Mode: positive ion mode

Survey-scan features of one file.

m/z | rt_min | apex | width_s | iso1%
226.945 | 16.78 | 5.3e1 | 7 | -
265.954 | 16.78 | 5.3e1 | 8 | -
506.426 | 16.78 | 2.9e1 | 6 | -
508.450 | 16.78 | 2.8e1 | 4 | -
571.456 | 16.78 | 2.3e1 | 8 | -
430.898 | 16.78 | 2.0e1 | 7 | -
633.560 | 16.79 | 5.0e1 | 7 | -
607.550 | 16.79 | 4.9e1 | 6 | -
702.608 | 16.79 | 4.5e1 | 3 | -
629.510 | 16.79 | 3.5e1 | 4 | -
701.618 | 16.79 | 2.0e1 | 7 | -
487.337 | 16.79 | 1.7e1 | 4 | -
539.117 | 16.79 | 1.5e1 | 5 | -
652.490 | 16.79 | 1.3e1 | 3 | -
690.617 | 16.79 | 4.8e1 | 6 | 57
273.157 | 16.79 | 4.7e1 | 21 | -
538.124 | 16.79 | 3.7e1 | 5 | -
703.639 | 16.79 | 2.3e1 | 4 | -
621.561 | 16.80 | 5.5e1 | 5 | -
587.478 | 16.80 | 2.7e1 | 3 | -
541.519 | 16.80 | 2.2e1 | 4 | -
726.625 | 16.80 | 2.1e1 | 4 | -
492.413 | 16.80 | 1.5e1 | 6 | -
618.540 | 16.81 | 7.0e1 | 7 | -
630.533 | 16.81 | 5.4e1 | 4 | -
226.949 | 16.81 | 4.1e1 | 7 | -
146.978 | 16.81 | 2.4e1 | 5 | -
405.272 | 16.81 | 1.5e1 | 4 | -
838.643 | 16.81 | 1.4e1 | 5 | -
646.579 | 16.82 | 6.3e1 | 5 | -
593.522 | 16.82 | 5.4e1 | 4 | -
614.507 | 16.82 | 4.1e1 | 5 | -
129.989 | 16.82 | 3.5e1 | 11 | -
558.454 | 16.82 | 3.4e1 | 6 | -
149.024 | 16.82 | 2.1e1 | 9 | -
648.593 | 16.83 | 7.5e1 | 17 | -
686.587 | 16.83 | 4.3e1 | 4 | -
654.549 | 16.83 | 3.7e1 | 7 | -
567.332 | 16.83 | 1.6e1 | 3 | -
616.538 | 16.84 | 5.6e1 | 7 | -
521.449 | 16.84 | 2.1e1 | 6 | -
217.100 | 16.84 | 1.8e1 | 6 | -
469.890 | 16.84 | 1.7e1 | 3 | -
394.285 | 16.84 | 1.7e1 | 7 | -
596.555 | 16.85 | 7.6e1 | 11 | -
642.540 | 16.85 | 3.7e1 | 4 | -
613.502 | 16.85 | 3.3e1 | 5 | -
688.610 | 16.85 | 5.3e1 | 5 | -
706.654 | 16.85 | 3.5e1 | 5 | -
539.489 | 16.85 | 2.7e1 | 5 | -
610.565 | 16.86 | 6.7e1 | 6 | -
564.511 | 16.86 | 6.4e1 | 5 | -
672.582 | 16.86 | 4.7e1 | 5 | -
522.460 | 16.86 | 4.7e1 | 7 | -
581.539 | 16.86 | 4.6e1 | 8 | -
562.485 | 16.86 | 4.5e1 | 10 | -
158.965 | 16.86 | 3.6e1 | 5 | -
716.633 | 16.86 | 3.3e1 | 3 | -
575.486 | 16.86 | 3.2e1 | 4 | -
537.474 | 16.86 | 3.2e1 | 7 | -
584.557 | 16.86 | 3.1e1 | 6 | -
639.612 | 16.86 | 3.1e1 | 8 | -
590.517 | 16.87 | 6.6e1 | 17 | 62
609.561 | 16.87 | 5.2e1 | 5 | -
656.550 | 16.87 | 4.5e1 | 7 | -
666.628 | 16.87 | 4.2e1 | 6 | 56
615.507 | 16.87 | 3.7e1 | 3 | -
694.635 | 16.87 | 3.7e1 | 6 | -
569.536 | 16.87 | 3.3e1 | 10 | -
613.491 | 16.87 | 3.2e1 | 5 | -
752.617 | 16.87 | 2.0e1 | 4 | -
660.577 | 16.88 | 5.6e1 | 5 | -
265.955 | 16.88 | 5.1e1 | 4 | -
577.498 | 16.88 | 4.9e1 | 6 | -
574.491 | 16.88 | 4.9e1 | 6 | -
534.463 | 16.88 | 3.7e1 | 10 | -
600.486 | 16.88 | 3.5e1 | 6 | -
553.499 | 16.88 | 3.4e1 | 4 | -
640.520 | 16.88 | 2.7e1 | 5 | -
533.430 | 16.88 | 2.2e1 | 5 | -
755.628 | 16.88 | 2.0e1 | 3 | -
301.144 | 16.88 | 1.8e1 | 4 | -
604.533 | 16.89 | 7.1e1 | 5 | -
650.599 | 16.89 | 6.5e1 | 9 | -
567.512 | 16.89 | 4.2e1 | 5 | -
598.578 | 16.89 | 3.1e1 | 7 | -
811.600 | 16.89 | 2.7e1 | 5 | -
634.562 | 16.90 | 7.6e1 | 8 | -
576.497 | 16.90 | 6.4e1 | 7 | -
710.614 | 16.90 | 4.2e1 | 6 | -
586.479 | 16.90 | 2.9e1 | 9 | -
726.629 | 16.90 | 2.0e1 | 4 | -
564.502 | 16.90 | 6.8e1 | 15 | -
638.589 | 16.90 | 6.6e1 | 6 | -
617.519 | 16.90 | 5.3e1 | 9 | -
642.550 | 16.90 | 4.7e1 | 5 | -
603.509 | 16.90 | 4.1e1 | 11 | -
682.576 | 16.90 | 3.8e1 | 7 | -
548.470 | 16.90 | 3.8e1 | 4 | -
657.547 | 16.90 | 3.7e1 | 3 | -
